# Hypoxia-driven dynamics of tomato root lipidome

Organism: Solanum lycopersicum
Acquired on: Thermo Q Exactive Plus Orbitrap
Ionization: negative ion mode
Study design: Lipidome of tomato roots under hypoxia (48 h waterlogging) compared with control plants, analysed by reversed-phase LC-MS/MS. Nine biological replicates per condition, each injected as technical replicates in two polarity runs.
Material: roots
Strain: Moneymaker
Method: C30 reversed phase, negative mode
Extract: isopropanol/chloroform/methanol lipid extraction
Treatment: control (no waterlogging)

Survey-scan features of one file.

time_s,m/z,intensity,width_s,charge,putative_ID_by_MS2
1542,134.8937,6.1e5,8,-,
1553,248.9604,2.5e6,7,1,
1559,641.5883,1.1e6,8,1,
1569,134.8935,5.7e5,24,-,
1589,248.9604,6.8e6,6,1,
1589,197.9626,7.8e5,8,-,
1589,551.1990,7.1e5,10,1,
1628,941.7451,7.1e5,6,1,
1636,219.8782,5.6e5,190,-,
1667,222.8778,9.2e5,133,-,
1668,212.9103,1.2e6,200,-,
1668,969.7763,8.6e5,7,1,
1689,971.7921,6.7e5,10,1,
1707,113.9875,7.1e5,44,-,
1717,195.0243,6.8e5,125,1,
1717,220.8770,5.9e5,133,-,
1733,249.9637,7.9e5,123,-,
1735,384.9354,5.6e5,104,-,
1737,226.9781,3.6e6,624,-,
1737,271.0160,1.1e6,138,-,
1743,248.9602,1.7e7,123,-,
1743,154.9726,7.7e5,117,-,
1745,795.7601,1.6e6,6,1,
1748,197.9625,2.0e6,115,-,
1759,290.8657,5.7e5,287,-,
1764,210.8484,6.3e5,154,-,
1782,113.9875,7.1e5,40,-,
1784,212.8491,9.2e5,160,-,
1784,206.8502,5.7e5,152,-,
1785,209.8493,6.6e5,126,-,
1813,144.9223,9.9e5,39,-,
1824,179.8396,5.2e5,149,-,
1826,369.2184,1.2e7,252,1,
1826,197.8073,5.9e6,128,-,
1827,195.8102,4.7e6,124,-,
1827,199.8043,2.9e6,123,-,
1827,113.9875,7.0e5,32,-,
1830,201.8014,5.8e5,131,-,
1837,415.2240,8.5e5,243,-,
1848,113.9875,7.3e5,18,-,
1855,275.8242,7.4e5,133,-,
1858,273.8273,8.0e5,139,-,
1859,113.9875,7.6e5,16,-,
1864,339.2330,4.8e6,459,-,
1866,144.9223,1.1e6,27,-,
1877,144.9223,1.1e6,42,-,
1895,383.2593,1.0e6,472,1,C25H35O3-
1900,113.9875,8.7e5,15,-,
1911,112.9842,4.0e7,69,1,
1911,158.9745,2.0e6,97,-,
1911,340.2364,1.1e6,377,-,
1921,113.9876,9.4e5,24,-,
1934,144.9223,9.9e5,105,-,
1948,115.9194,1.7e6,8,-,
1965,115.9194,1.7e6,16,-,
1969,113.9876,9.5e5,10,-,
1986,115.9193,1.8e6,156,-,
2002,113.9875,9.7e5,10,-,
2018,112.9842,4.4e7,153,1,
2025,437.2058,1.1e6,448,-,
2039,113.9875,9.7e5,16,-,
2043,144.9223,7.5e5,26,-,
2047,113.9875,9.2e5,8,-,
2056,113.9875,1.0e6,16,-,
2075,113.9875,9.7e5,13,-,
2096,113.9875,9.6e5,15,-,
2111,113.9875,9.4e5,8,-,
2114,144.9223,6.9e5,52,-,
2132,113.9875,1.1e6,23,-,
2145,158.9744,1.5e6,21,-,
2148,113.9875,9.8e5,18,-,
2153,112.9842,4.4e7,94,-,
2161,113.9875,9.7e5,24,-,
2166,158.9744,1.4e6,8,-,
2185,144.9223,6.4e5,67,-,
2190,113.9875,9.8e5,23,-,
2198,158.9744,1.5e6,16,-,
2206,113.9875,1.1e6,10,-,
2219,113.9875,9.9e5,13,-,
2221,158.9744,1.4e6,21,-,
2232,158.9744,1.5e6,13,-,
2244,112.9842,4.4e7,140,1,
2267,158.9744,1.5e6,28,-,
2271,115.9195,1.1e6,10,-,
2288,113.9875,1.0e6,28,-,
2291,158.9744,1.5e6,18,-,
2299,551.1987,2.6e6,367,1,
2301,231.9313,1.5e6,10,-,
2301,113.9875,1.0e6,11,-,
2302,115.9193,2.9e6,16,-,
2302,236.9299,1.0e6,107,-,
2302,233.9303,6.6e5,204,-,
2302,235.9258,5.9e5,457,-,
2304,180.9722,2.4e6,6,-,
2304,132.9222,2.0e6,5,-,
2304,316.9479,9.8e5,6,-,
2304,234.9291,6.0e5,122,-,
2304,117.9350,5.6e5,5,-,
2304,230.9313,5.3e5,122,-,
2307,113.9248,1.0e6,6,-,
2309,222.8777,2.6e6,16,1,
2309,219.8781,1.7e6,16,-,
2309,216.8791,1.5e6,14,-,
2309,224.8798,1.1e6,14,-,
2309,221.8783,9.9e5,16,-,
2309,218.8774,8.8e5,14,-,
2309,162.8924,7.4e5,22,-,
2309,188.8869,6.8e5,18,-,
2309,184.8889,5.6e5,16,-,
2310,100.9321,6.3e6,8,-,
2310,117.9349,1.8e6,24,-,
2310,220.8770,1.8e6,14,-,
2310,190.8875,9.1e5,16,-,
2310,117.9177,6.8e5,8,-,
2310,187.8880,6.7e5,14,-,
2312,117.9273,2.4e6,100,1,
2312,160.9173,7.9e5,41,-,
2312,336.8555,7.2e5,14,1,
2313,113.9248,1.3e6,6,-,
2313,142.9278,9.7e5,22,-,
2315,100.9321,6.7e6,10,-,
2315,147.9200,5.1e5,11,-,
2317,146.9221,7.4e5,25,-,
2318,116.9196,3.2e6,21,1,
2326,116.9197,3.0e6,11,-,
2331,100.9321,6.5e6,11,-,
2333,117.9177,8.5e5,48,-,
2333,217.8534,6.2e5,76,-,
2333,147.9200,5.2e5,119,-,
2334,216.8533,2.4e6,86,-,
2334,113.9250,1.3e6,10,-,
2336,146.9220,6.1e5,13,-,
2344,142.9278,9.9e5,33,-,
2345,100.9321,6.7e6,14,-,
2345,113.9250,1.2e6,8,-,
2347,117.9349,1.2e6,19,-,
2352,100.9322,6.8e6,19,-,
2352,101.9323,8.8e5,86,-,
2353,146.9221,5.7e5,49,-,
2355,117.9349,1.1e6,16,-,
2368,116.9197,2.7e6,11,-,
2372,100.9321,6.1e6,8,-,
2374,117.9349,1.0e6,19,-,
2395,146.9221,5.4e5,21,-,
2415,100.9321,5.8e6,17,-,
2415,117.9349,1.0e6,24,-,
2415,142.9278,8.8e5,19,-,
2417,146.9220,5.2e5,14,-,
2426,142.9278,8.3e5,19,-,
2428,100.9321,5.6e6,12,-,
2430,116.9197,2.4e6,9,-,
2430,146.9221,6.1e5,29,-,
2440,117.9349,8.5e5,7,-,
2448,117.9349,8.2e5,10,-,
